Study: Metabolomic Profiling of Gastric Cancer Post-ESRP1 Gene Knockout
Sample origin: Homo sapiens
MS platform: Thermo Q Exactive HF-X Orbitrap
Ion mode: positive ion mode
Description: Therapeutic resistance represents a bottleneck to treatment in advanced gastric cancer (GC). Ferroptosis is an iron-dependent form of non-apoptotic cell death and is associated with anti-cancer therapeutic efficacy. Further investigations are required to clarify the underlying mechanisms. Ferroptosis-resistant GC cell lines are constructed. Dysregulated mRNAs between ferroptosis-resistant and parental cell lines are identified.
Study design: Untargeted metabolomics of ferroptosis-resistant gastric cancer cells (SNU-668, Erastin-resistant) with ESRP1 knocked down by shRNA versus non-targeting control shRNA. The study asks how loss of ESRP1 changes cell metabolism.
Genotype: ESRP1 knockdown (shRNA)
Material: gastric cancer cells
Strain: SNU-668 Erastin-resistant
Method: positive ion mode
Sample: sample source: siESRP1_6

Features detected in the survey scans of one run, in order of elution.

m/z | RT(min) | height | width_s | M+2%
269.948 | 7.63 | 2.2e6 | 2 | -
186.099 | 7.63 | 2.2e6 | 4 | -
309.974 | 7.64 | 1.4e7 | 4 | -
413.925 | 7.64 | 9.1e6 | 5 | -
218.984 | 7.64 | 9.1e6 | 5 | -
301.942 | 7.64 | 8.3e6 | 5 | 28
221.160 | 7.64 | 7.7e6 | 7 | -
442.985 | 7.64 | 7.4e6 | 3 | -
237.020 | 7.64 | 7.4e6 | 6 | -
200.973 | 7.64 | 7.3e6 | 5 | -
117.040 | 7.64 | 6.9e6 | 8 | -
269.010 | 7.64 | 6.2e6 | 4 | -
310.975 | 7.64 | 6.1e6 | 3 | -
219.144 | 7.64 | 6.1e6 | 6 | -
300.946 | 7.64 | 5.8e6 | 6 | -
268.948 | 7.64 | 5.5e6 | 3 | -
149.048 | 7.64 | 4.8e6 | 8 | -
165.068 | 7.64 | 4.4e6 | 9 | -
240.953 | 7.64 | 4.1e6 | 5 | -
331.002 | 7.64 | 4.0e6 | 3 | -
505.260 | 7.64 | 3.9e6 | 5 | -
330.006 | 7.64 | 3.8e6 | 3 | -
435.235 | 7.64 | 3.8e6 | 3 | -
377.193 | 7.64 | 3.6e6 | 4 | -
186.061 | 7.64 | 3.6e6 | 11 | -
220.981 | 7.64 | 3.3e6 | 4 | -
173.141 | 7.64 | 3.1e6 | 13 | -
161.549 | 7.64 | 2.9e6 | 4 | -
205.092 | 7.64 | 2.8e6 | 7 | -
91.015 | 7.64 | 2.5e6 | 3 | -
433.957 | 7.64 | 2.5e6 | 3 | -
256.990 | 7.64 | 2.3e6 | 3 | -
462.218 | 7.64 | 2.1e6 | 3 | -
222.568 | 7.64 | 2.0e6 | 11 | -
141.056 | 7.65 | 1.0e7 | 6 | -
184.098 | 7.65 | 9.9e6 | 8 | -
179.054 | 7.65 | 7.2e6 | 8 | -
130.041 | 7.65 | 5.1e6 | 6 | -
320.974 | 7.65 | 4.8e6 | 4 | -
209.026 | 7.65 | 4.5e6 | 5 | -
165.051 | 7.65 | 4.4e6 | 9 | -
95.543 | 7.65 | 4.1e6 | 9 | -
125.530 | 7.65 | 3.3e6 | 5 | -
382.928 | 7.65 | 2.6e6 | 3 | -
307.072 | 7.65 | 2.5e6 | 3 | -
239.017 | 7.65 | 2.3e6 | 6 | -
288.049 | 7.65 | 2.0e6 | 5 | -
94.049 | 7.66 | 9.5e6 | 5 | -
91.045 | 7.66 | 8.6e6 | 9 | -
119.055 | 7.66 | 6.8e6 | 11 | -
159.056 | 7.66 | 5.2e6 | 8 | -
161.083 | 7.66 | 3.4e6 | 9 | -
94.052 | 7.66 | 2.6e6 | 5 | -
223.093 | 7.66 | 2.0e6 | 4 | -
112.013 | 7.66 | 1.9e6 | 4 | -
153.042 | 7.66 | 1.8e6 | 4 | -
184.985 | 7.66 | 1.1e7 | 5 | -
139.988 | 7.66 | 1.0e7 | 5 | -
174.957 | 7.66 | 6.7e6 | 4 | -
90.507 | 7.66 | 4.0e6 | 5 | -
140.996 | 7.66 | 3.2e6 | 6 | -
172.634 | 7.66 | 2.8e6 | 4 | -
176.953 | 7.66 | 2.8e6 | 2 | -
94.037 | 7.66 | 2.7e6 | 5 | -
300.023 | 7.66 | 2.4e6 | 4 | -
280.993 | 7.66 | 2.3e6 | 6 | -
263.237 | 7.66 | 2.0e6 | 10 | -
80.188 | 7.66 | 1.7e6 | 3 | -
163.035 | 7.66 | 1.5e6 | 8 | -
112.018 | 7.67 | 1.0e7 | 4 | -
348.238 | 7.67 | 7.4e6 | 12 | -
141.983 | 7.67 | 5.1e6 | 4 | -
186.981 | 7.67 | 4.2e6 | 5 | -
94.053 | 7.67 | 2.8e6 | 5 | -
400.282 | 7.67 | 2.7e6 | 4 | -
228.108 | 7.67 | 2.1e6 | 4 | -
289.995 | 7.67 | 2.1e6 | 8 | -
101.978 | 7.67 | 2.1e6 | 8 | -
383.248 | 7.67 | 1.8e6 | 4 | -
99.513 | 7.68 | 4.7e6 | 3 | -
310.310 | 7.68 | 2.9e6 | 10 | -
74.534 | 7.68 | 2.9e6 | 4 | -
113.107 | 7.68 | 2.2e6 | 8 | -
219.984 | 7.68 | 2.1e6 | 3 | -
303.034 | 7.68 | 1.8e6 | 7 | -
172.934 | 7.68 | 1.8e6 | 4 | -
208.955 | 7.68 | 1.8e6 | 8 | -
201.652 | 7.68 | 1.4e6 | 3 | -
169.026 | 7.68 | 1.3e6 | 2 | -
97.992 | 7.69 | 5.0e6 | 7 | -
111.550 | 7.69 | 4.0e6 | 6 | -
139.018 | 7.69 | 3.7e6 | 6 | -
239.126 | 7.69 | 2.9e6 | 3 | -
414.305 | 7.69 | 2.7e6 | 11 | -
193.148 | 7.69 | 2.6e6 | 3 | -
270.964 | 7.69 | 2.6e6 | 4 | -
352.251 | 7.69 | 2.5e6 | 3 | -
265.252 | 7.69 | 2.3e6 | 6 | -
287.014 | 7.69 | 1.6e6 | 10 | -
257.977 | 7.69 | 1.4e6 | 5 | -
